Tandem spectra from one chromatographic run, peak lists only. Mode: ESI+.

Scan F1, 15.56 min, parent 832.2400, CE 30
STRONG (over 15%): 167.0554; 184.0733; 239.0945; 299.0609; 302.7864; 355.0699; 570.7289; 702.8300; 718.3185; 727.2183

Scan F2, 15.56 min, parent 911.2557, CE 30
STRONG (over 15%): 159.8560; 202.1012; 239.0953; 241.8122; 290.9406; 302.7810; 302.8022; 358.0668; 703.1781; 745.0052

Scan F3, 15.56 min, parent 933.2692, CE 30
STRONG (over 15%): 87.0064; 111.8404; 149.0634; 150.1488; 177.1794; 297.3702; 302.7851; 441.0184; 653.4422; 795.2474

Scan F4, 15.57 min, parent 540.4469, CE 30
STRONG (over 15%): 62.0804; 73.0962; 89.0600; 90.9778; 91.8584; 133.0858; 146.9896; 165.8556; 302.7959; 421.4423

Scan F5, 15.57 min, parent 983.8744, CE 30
STRONG (over 15%): 384.3253; 401.3520 | WEAK (up to 15%): 105.0700; 117.0699; 131.0853; 302.7892; 355.2991; 367.2980; 701.2899

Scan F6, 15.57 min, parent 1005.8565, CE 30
STRONG (over 15%): 705.5874; 1005.8557 | WEAK (up to 15%): 109.9815; 114.1470; 118.1212; 146.9820; 262.8835; 364.9021; 708.9662

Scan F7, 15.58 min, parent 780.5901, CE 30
STRONG (over 15%): 96.8596; 158.9612; 184.0741; 205.8968; 302.7896; 361.2726; 403.8964; 409.2346; 424.4446; 461.3554

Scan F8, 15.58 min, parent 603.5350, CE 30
STRONG (over 15%): 95.0859; 224.2374; 236.2372; 237.2397; 254.2471; 279.7901; 302.7983 | WEAK (up to 15%): 57.0706; 62.0935; 97.1219

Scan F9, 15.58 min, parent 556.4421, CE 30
STRONG (over 15%): 62.0206; 89.0602; 111.0450; 133.0858; 194.1255; 269.2982; 302.7868; 390.1447; 397.0829; 501.1325

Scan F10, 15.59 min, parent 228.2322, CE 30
STRONG (over 15%): 149.0595; 228.2317 | WEAK (up to 15%): 84.9599; 146.0022; 191.7887; 205.0397

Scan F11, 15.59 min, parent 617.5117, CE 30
STRONG (over 15%): 97.8909; 104.8939; 417.0945

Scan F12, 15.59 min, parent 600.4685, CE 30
STRONG (over 15%): 64.0040; 89.0600; 121.1189; 133.0857; 135.9380; 182.9139; 302.7923

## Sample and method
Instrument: Thermo Q Exactive HF-X Orbitrap
Sample: method: data-dependent MS2, positive mode; run type: pooled QC; material: Hep3B Cells; chromatography: Reversed phase; Thermo Accucore C30 (150 x 2.1mm,2.6um)
Project: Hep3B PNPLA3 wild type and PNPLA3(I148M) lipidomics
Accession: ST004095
